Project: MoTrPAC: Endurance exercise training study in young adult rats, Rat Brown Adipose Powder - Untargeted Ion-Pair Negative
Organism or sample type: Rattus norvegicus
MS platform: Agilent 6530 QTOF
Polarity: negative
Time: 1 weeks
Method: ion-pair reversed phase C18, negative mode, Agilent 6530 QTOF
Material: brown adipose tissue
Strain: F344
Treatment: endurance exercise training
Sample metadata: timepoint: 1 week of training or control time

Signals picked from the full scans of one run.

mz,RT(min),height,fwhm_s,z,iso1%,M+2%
682.255,2.44,3.3e3,9,-,-,-
523.059,2.44,2.9e3,12,-,-,-
670.215,2.44,2.3e3,8,-,-,-
213.094,2.44,2.3e3,11,-,-,-
388.052,2.45,8.6e3,22,-,-,-
487.131,2.45,7.6e3,9,1,22,-
605.159,2.45,4.8e3,21,-,-,-
111.021,2.45,4.3e3,13,-,-,-
599.142,2.45,3.7e3,12,-,-,-
499.067,2.45,3.6e3,14,-,-,-
131.916,2.45,3.2e3,15,-,-,-
699.116,2.45,3.2e3,13,-,-,-
345.992,2.45,2.8e3,19,-,-,-
625.131,2.45,2.4e3,20,-,-,-
200.056,2.45,2.3e3,13,-,-,-
289.080,2.45,2.2e3,23,-,-,-
647.166,2.45,2.2e3,8,-,-,-
536.058,2.45,2.1e3,15,-,-,-
470.056,2.47,9.2e3,23,1,18,39
376.098,2.47,7.9e3,24,-,-,-
114.934,2.47,6.5e3,16,-,-,-
546.041,2.47,5.1e3,27,1,34,-
478.142,2.47,4.6e3,13,-,-,-
118.929,2.47,4.1e3,16,-,-,-
446.067,2.47,4.0e3,25,-,-,-
512.080,2.47,2.6e3,17,-,-,-
630.040,2.47,2.4e3,28,-,-,-
416.018,2.47,2.3e3,12,-,-,-
494.103,2.47,2.3e3,17,-,-,-
641.123,2.47,2.1e3,5,-,-,-
728.029,2.47,2.0e3,17,-,-,-
394.072,2.47,2.0e3,25,-,-,-
441.008,2.49,5.1e3,7,-,-,-
552.059,2.49,5.1e3,10,-,-,-
628.044,2.49,4.7e3,9,-,-,-
554.129,2.49,3.8e3,6,-,-,-
610.069,2.49,3.2e3,8,-,-,-
616.085,2.49,2.8e3,6,-,-,-
382.982,2.49,2.7e3,16,-,-,-
710.047,2.49,2.6e3,7,-,-,-
634.061,2.49,2.6e3,8,-,-,-
506.023,2.49,2.6e3,29,-,-,-
540.108,2.49,2.6e3,25,-,-,-
576.105,2.49,2.6e3,6,-,-,-
458.926,2.49,2.1e3,14,-,-,-
443.001,2.49,2.1e3,10,-,-,-
401.052,2.50,6.2e3,7,-,-,-
423.032,2.50,4.4e3,7,-,-,-
505.032,2.50,3.4e3,7,-,-,-
143.992,2.50,3.2e3,16,-,-,-
407.068,2.50,3.0e3,6,-,-,-
516.991,2.50,2.9e3,5,-,-,-
488.051,2.50,2.4e3,11,-,-,-
458.931,2.50,2.4e3,8,-,-,-
632.963,2.50,2.2e3,4,-,-,-
429.049,2.50,2.2e3,4,-,-,-
347.047,2.50,2.2e3,7,-,-,-
390.053,2.50,2.1e3,5,-,-,-
461.931,2.50,2.1e3,6,-,-,-
670.029,2.50,2.0e3,10,-,-,-
523.006,2.52,2.8e3,6,-,-,-
483.053,2.52,2.6e3,7,-,-,-
467.948,2.52,2.5e3,10,-,-,-
732.932,2.52,2.2e3,12,-,-,-
796.964,2.52,2.0e3,14,-,-,-
218.006,2.54,3.0e3,15,-,-,-
494.937,2.54,2.9e3,19,-,-,-
352.947,2.54,2.4e3,20,-,-,-
564.986,2.54,2.2e3,16,-,-,-
734.930,2.55,2.3e3,7,-,-,-
173.014,2.55,2.2e3,16,-,-,-
662.981,2.55,2.2e3,18,-,-,-
614.986,2.55,2.2e3,10,-,-,-
703.004,2.55,2.1e3,14,-,-,-
374.993,2.57,9.2e3,16,1,17,-
538.998,2.57,6.3e3,16,-,-,-
545.014,2.57,3.9e3,15,-,-,-
387.026,2.57,3.4e3,16,-,-,-
720.975,2.57,2.9e3,14,1,38,-
652.925,2.57,2.6e3,13,-,-,-
412.934,2.57,2.5e3,21,-,-,-
734.925,2.57,2.4e3,12,1,46,-
674.942,2.57,2.3e3,6,-,-,-
478.880,2.57,2.2e3,13,-,-,-
696.984,2.57,2.2e3,9,-,-,-
347.947,2.57,2.1e3,25,-,-,-
600.957,2.57,2.0e3,16,-,-,-
480.985,2.59,9.8e3,17,-,-,-
398.982,2.59,9.3e3,22,-,-,-
482.983,2.59,4.3e3,17,-,-,-
552.887,2.59,3.0e3,18,-,-,-
529.923,2.59,3.0e3,20,-,-,-
714.958,2.59,2.9e3,16,-,-,-
614.924,2.59,2.7e3,9,-,-,-
436.946,2.59,2.3e3,8,-,-,-
390.861,2.59,2.3e3,18,-,-,-
474.968,2.60,8.7e3,18,1,23,50
236.972,2.60,8.5e3,24,-,-,-
456.995,2.60,7.2e3,18,-,-,-
498.983,2.60,5.3e3,14,-,-,-
574.949,2.60,5.1e3,17,-,-,-
580.986,2.60,4.2e3,16,-,-,-
620.999,2.60,3.8e3,17,-,-,-
492.948,2.60,3.6e3,17,-,-,-
510.935,2.60,3.1e3,17,-,-,-
378.904,2.60,3.0e3,14,-,-,-
429.949,2.60,3.0e3,24,-,-,-
435.965,2.60,3.0e3,17,-,-,-
410.940,2.60,2.7e3,13,-,-,-
616.924,2.60,2.6e3,15,-,-,-
478.981,2.60,2.4e3,13,-,-,-
650.928,2.60,2.3e3,14,1,41,-
460.910,2.60,2.2e3,11,-,-,-
593.950,2.60,2.1e3,15,-,-,-
596.951,2.60,2.0e3,8,-,-,-
463.013,2.62,9.6e3,17,-,-,-
556.971,2.62,9.3e3,18,1,29,49
316.979,2.62,7.9e3,27,-,-,-
392.965,2.62,7.3e3,26,1,22,43
434.950,2.62,4.5e3,26,-,-,-
416.978,2.62,4.0e3,18,-,-,-
305.024,2.62,4.0e3,17,-,-,-
656.949,2.62,3.9e3,14,1,35,81
562.987,2.62,3.6e3,16,-,-,-
576.940,2.62,3.5e3,17,-,-,-
632.956,2.62,3.2e3,7,-,-,-
634.887,2.62,2.4e3,13,-,-,-
447.921,2.62,2.1e3,20,-,-,-
611.923,2.62,2.0e3,14,-,-,-
587.003,2.62,2.0e3,10,-,-,-
422.998,2.64,5.8e3,16,-,-,-
400.979,2.64,4.0e3,20,1,32,-
550.888,2.64,3.1e3,18,-,-,-
450.924,2.64,3.1e3,23,-,-,-
640.967,2.64,3.1e3,14,-,-,-
396.876,2.64,3.0e3,15,-,-,-
334.977,2.64,2.9e3,15,-,-,-
554.876,2.64,2.8e3,14,1,35,-
267.935,2.64,2.8e3,24,-,-,-
481.986,2.64,2.4e3,18,-,-,-
578.936,2.64,2.4e3,8,-,-,-
472.866,2.64,2.3e3,14,-,-,-
680.962,2.64,2.2e3,13,-,-,-
616.933,2.64,2.1e3,9,-,-,-
638.973,2.65,5.8e3,14,-,-,-
505.001,2.65,4.0e3,13,-,-,-
511.951,2.65,3.2e3,16,-,-,-
532.923,2.65,3.1e3,20,1,37,102
314.873,2.65,3.0e3,18,-,-,-
440.968,2.65,2.4e3,15,-,-,-
610.907,2.65,2.2e3,16,-,-,-
598.957,2.67,4.0e3,14,-,-,-
296.900,2.67,3.6e3,16,-,-,-
592.939,2.67,3.2e3,17,-,-,-
518.951,2.67,2.8e3,15,-,-,-
516.955,2.69,5.6e3,16,-,-,-
318.976,2.69,3.3e3,30,-,-,-
512.933,2.69,2.6e3,15,-,-,-
210.923,2.69,2.5e3,17,-,-,-
234.865,2.69,2.5e3,14,-,-,-
452.920,2.69,2.2e3,24,-,-,-
514.957,2.74,2.0e3,28,-,-,-
421.002,2.75,2.1e3,10,-,-,-
370.921,2.80,2.2e3,28,-,-,-
305.023,2.97,4.3e3,14,-,-,-
369.052,2.97,2.5e3,11,-,-,-
287.050,2.99,3.9e3,9,-,-,-
327.005,2.99,2.4e3,11,-,-,-
129.061,3.04,6.7e3,11,-,-,-
387.118,3.10,7.4e3,9,-,-,-
276.942,3.15,3.4e3,26,-,-,-
410.939,3.15,3.0e3,41,-,-,-
217.854,3.17,3.3e3,27,-,-,-
534.925,3.17,2.6e3,8,-,-,-
358.948,3.20,3.1e3,21,-,-,-
435.965,3.20,2.8e3,33,-,-,-
554.873,3.20,2.1e3,33,-,-,-
450.926,3.22,2.5e3,12,-,-,-
396.875,3.24,2.1e3,37,-,-,-
318.975,3.25,2.9e3,24,-,-,-
352.948,3.25,2.7e3,24,-,-,-
440.967,3.25,2.5e3,30,-,-,-
368.924,3.27,2.9e3,35,-,-,-
370.917,3.27,2.0e3,13,-,-,-
492.946,3.29,2.3e3,32,-,-,-
270.942,3.29,2.3e3,13,-,-,-
592.941,3.29,2.2e3,39,-,-,-
396.878,3.29,2.1e3,11,-,-,-
552.886,3.29,2.1e3,21,-,-,-
334.977,3.30,3.0e3,30,-,-,-
436.947,3.30,2.4e3,18,-,-,-
422.998,3.32,5.0e3,35,-,-,-
598.957,3.32,3.4e3,34,-,-,-
494.935,3.32,2.4e3,33,-,-,-
158.939,3.34,9.2e3,36,-,-,-
416.979,3.34,4.5e3,33,-,-,-
505.000,3.34,2.8e3,32,-,-,-
314.873,3.34,2.6e3,27,-,-,-
1079.941,3.35,1.1e4,3,-,-,-
1035.936,3.35,5.8e3,3,-,-,-
498.983,3.35,5.1e3,35,-,-,-
1155.978,3.35,4.7e3,3,-,-,-
966.000,3.37,9.8e3,4,-,-,-
1062.018,3.37,5.4e3,4,-,-,-
232.870,3.37,4.8e3,23,-,-,-
340.994,3.37,4.7e3,35,-,-,-
267.935,3.37,3.9e3,35,-,-,-
429.950,3.37,2.9e3,37,-,-,-
534.921,3.37,2.6e3,38,-,-,-
518.953,3.37,2.5e3,31,-,-,-
472.867,3.37,2.3e3,28,-,-,-
374.925,3.39,2.2e3,18,-,-,-
394.961,3.40,3.2e3,27,1,35,-
616.926,3.40,2.3e3,30,-,-,-
532.923,3.40,2.2e3,31,-,-,-
610.905,3.40,2.1e3,18,-,-,-
291.989,3.47,6.3e3,29,-,-,-
176.988,3.54,2.5e3,28,-,-,-
576.938,3.54,2.4e3,36,-,-,-
600.955,3.54,2.1e3,9,-,-,-
347.947,3.55,3.0e3,34,-,-,-
436.950,3.55,2.2e3,18,-,-,-
447.921,3.57,2.6e3,36,-,-,-
531.919,3.58,2.1e3,35,-,-,-
365.919,3.60,4.4e3,36,-,-,-
529.923,3.60,3.0e3,35,-,-,-
511.951,3.60,2.6e3,37,-,-,-
349.077,3.62,8.4e3,8,-,-,-
507.066,3.62,4.1e3,6,-,-,-
440.028,3.62,3.7e3,7,-,-,-
465.017,3.62,3.0e3,8,-,-,-
557.136,3.62,2.9e3,7,-,-,-
406.992,3.62,2.8e3,8,-,-,-
535.154,3.63,7.8e3,7,1,34,-
425.063,3.63,7.8e3,7,-,-,-
443.035,3.63,6.4e3,7,1,27,50
249.978,3.63,4.8e3,36,-,-,-
383.015,3.63,3.5e3,8,-,-,-
431.078,3.63,3.0e3,7,-,-,-
589.069,3.63,2.6e3,7,-,-,-
118.926,3.63,2.6e3,23,-,-,-
114.934,3.65,3.7e3,7,-,-,-
189.957,3.65,2.3e3,38,-,-,-
232.976,3.65,2.2e3,31,-,-,-
385.010,3.67,2.8e3,9,-,-,-
436.109,3.68,6.0e3,4,-,-,-
168.028,3.68,3.3e3,14,-,-,-
261.987,3.68,2.4e3,5,-,-,-
470.047,3.68,2.1e3,6,-,-,-
414.127,3.70,7.7e3,12,1,21,-
353.029,3.70,6.3e3,11,1,22,-
337.063,3.70,5.3e3,11,-,-,-
244.013,3.70,2.3e3,5,-,-,-
351.016,3.72,3.5e3,9,-,-,-
500.081,3.72,3.4e3,9,-,-,-
700.045,3.72,2.1e3,9,-,-,-
215.961,3.73,8.4e3,6,-,-,-
102.056,3.73,4.5e3,10,-,-,-
132.924,3.75,7.9e3,6,-,-,-
366.999,3.75,5.6e3,16,-,-,-
201.982,3.75,4.2e3,7,-,-,-
115.921,3.75,4.1e3,6,-,-,-
227.961,3.75,3.3e3,6,-,-,-
100.933,3.75,2.8e3,9,-,-,-
678.065,3.75,2.5e3,7,-,-,-
515.046,3.77,4.5e3,9,-,-,-
478.099,3.77,2.3e3,7,-,-,-
349.019,3.78,9.1e3,9,-,-,-
346.011,3.78,8.0e3,9,1,34,-
516.048,3.78,2.6e3,9,1,29,28
371.001,3.80,4.3e3,10,1,19,54
537.029,3.80,2.5e3,10,-,-,-
718.019,3.80,2.3e3,9,-,-,-
722.028,3.80,2.3e3,5,-,-,-
258.981,3.80,2.1e3,10,-,-,-
214.989,3.82,2.6e3,10,-,-,-
128.036,3.82,2.5e3,10,-,-,-
436.109,3.83,6.0e3,7,1,13,-
261.988,3.83,2.4e3,6,-,-,-
117.929,3.85,4.2e3,10,-,-,-
385.010,3.85,2.9e3,8,-,-,-
467.038,3.85,2.4e3,6,-,-,-
535.154,3.87,5.5e3,6,1,26,-
443.036,3.87,5.0e3,8,1,24,45
383.014,3.87,2.8e3,7,-,-,-
408.019,3.87,2.1e3,8,-,-,-
130.945,3.88,5.0e3,28,-,-,-
425.062,3.88,4.2e3,6,-,-,-
507.066,3.88,2.3e3,7,-,-,-
114.934,3.88,2.3e3,9,-,-,-
349.077,3.90,5.1e3,7,-,-,-
558.964,3.92,2.4e3,24,-,-,-
440.969,3.92,2.4e3,26,-,-,-
440.028,3.92,2.3e3,7,-,-,-
251.975,3.95,2.5e3,27,-,-,-
576.939,3.97,3.5e3,22,-,-,-
632.954,3.97,2.1e3,24,-,-,-
141.017,3.98,8.4e3,25,-,-,-
398.982,3.98,5.7e3,26,-,-,-
516.955,3.98,4.2e3,24,-,-,-
134.895,3.98,2.6e3,16,-,-,-
236.972,4.00,6.0e3,26,-,-,-
416.980,4.00,3.4e3,25,-,-,-
476.965,4.00,3.0e3,25,-,-,-
556.970,4.02,4.0e3,24,-,-,-
531.920,4.02,2.7e3,25,-,-,-
574.951,4.02,2.6e3,26,-,-,-
447.921,4.03,4.4e3,25,-,-,-
422.997,4.03,4.0e3,24,-,-,-
232.869,4.03,3.7e3,23,-,-,-
412.933,4.05,2.4e3,26,-,-,-
334.977,4.05,2.3e3,24,-,-,-
353.963,4.05,2.3e3,26,-,-,-
504.999,4.05,2.3e3,23,-,-,-
216.854,4.07,4.7e3,30,-,-,-
498.983,4.07,3.9e3,24,-,-,-
118.926,4.07,2.7e3,18,-,-,-
580.986,4.07,2.6e3,20,-,-,-
159.940,4.07,2.6e3,11,-,-,-
289.882,4.07,2.3e3,17,-,-,-
318.976,4.07,2.3e3,26,-,-,-
347.947,4.08,4.8e3,27,-,-,-
434.951,4.08,3.5e3,26,-,-,-
199.851,4.08,2.3e3,18,-,-,-
340.994,4.10,3.2e3,25,-,-,-
368.923,4.10,2.5e3,25,-,-,-
592.941,4.12,2.3e3,21,-,-,-
370.921,4.12,2.1e3,24,-,-,-
316.979,4.13,5.8e3,27,-,-,-
1037.930,4.13,4.3e3,31,-,-,-
482.983,4.13,2.5e3,23,-,-,-
530.925,4.13,2.2e3,17,-,-,-
450.920,4.13,2.1e3,9,-,-,-
299.006,4.15,7.5e3,25,-,-,-
352.948,4.15,2.1e3,24,-,-,-
374.993,4.17,5.5e3,25,-,-,-
392.965,4.17,5.2e3,24,-,-,-
511.952,4.17,3.7e3,25,-,-,-
456.996,4.17,3.1e3,25,-,-,-
410.938,4.17,3.1e3,22,-,-,-
605.911,4.17,2.6e3,22,-,-,-
611.924,4.17,2.5e3,24,-,-,-
474.968,4.18,6.5e3,24,-,-,-
381.009,4.18,6.0e3,24,1,20,-
429.949,4.18,5.3e3,25,1,23,39
538.998,4.18,2.3e3,23,-,-,-
296.900,4.18,2.2e3,19,-,-,-
480.985,4.20,4.5e3,25,-,-,-
529.924,4.20,4.4e3,26,-,-,-
463.012,4.20,3.6e3,24,-,-,-
435.966,4.20,3.1e3,25,-,-,-
492.944,4.20,2.9e3,19,-,-,-
494.937,4.20,2.2e3,25,-,-,-
491.964,4.20,2.2e3,26,-,-,-
394.961,4.22,3.0e3,26,-,-,-
598.957,4.22,2.8e3,23,1,36,61
455.994,4.22,2.6e3,23,-,-,-
510.935,4.22,2.4e3,23,-,-,-
449.918,4.23,2.5e3,25,-,-,-
687.911,4.23,2.1e3,19,-,-,-
267.935,4.25,4.5e3,29,1,29,-
124.008,4.27,4.9e3,7,-,-,-
282.084,4.27,3.4e3,9,-,-,-
229.998,4.30,4.7e3,10,-,-,-
200.974,4.30,3.3e3,7,-,-,-
287.050,4.32,7.4e3,6,-,-,-
231.956,4.32,5.9e3,5,-,-,-
317.980,4.32,5.4e3,5,-,-,-
436.054,4.32,4.1e3,5,-,-,-
115.921,4.32,2.7e3,5,-,-,-
303.015,4.33,5.0e3,7,-,-,-
320.987,4.33,2.5e3,5,-,-,-
247.973,4.33,2.2e3,7,-,-,-
386.988,4.35,2.2e3,10,-,-,-
266.947,4.38,9.0e3,7,-,-,-
335.050,4.40,5.0e3,6,-,-,-
267.941,4.40,3.8e3,6,-,-,-
166.013,4.40,2.7e3,6,-,-,-
342.984,4.40,2.7e3,9,-,-,-
165.006,4.42,1.0e4,9,-,-,-
197.032,4.42,8.3e3,9,-,-,-
282.943,4.42,3.3e3,8,-,-,-
364.966,4.43,2.6e3,7,-,-,-
325.010,4.43,2.3e3,4,-,-,-
341.001,4.45,2.5e3,13,-,-,-
412.935,4.47,2.4e3,20,-,-,-
316.979,4.50,4.4e3,22,-,-,-
413.986,4.50,2.1e3,16,-,-,-
398.982,4.52,4.7e3,27,-,-,-
365.135,4.52,3.0e3,10,-,-,-
538.998,4.52,2.1e3,32,-,-,-
423.000,4.53,3.1e3,16,-,-,-
463.012,4.53,2.7e3,17,-,-,-
498.984,4.53,2.7e3,16,-,-,-
318.975,4.53,2.3e3,71,-,-,-
534.928,4.53,2.2e3,9,-,-,-
611.930,4.55,2.5e3,14,-,-,-
593.952,4.55,2.1e3,15,-,-,-
598.956,4.55,2.1e3,16,-,-,-
299.006,4.57,7.1e3,18,1,12,-
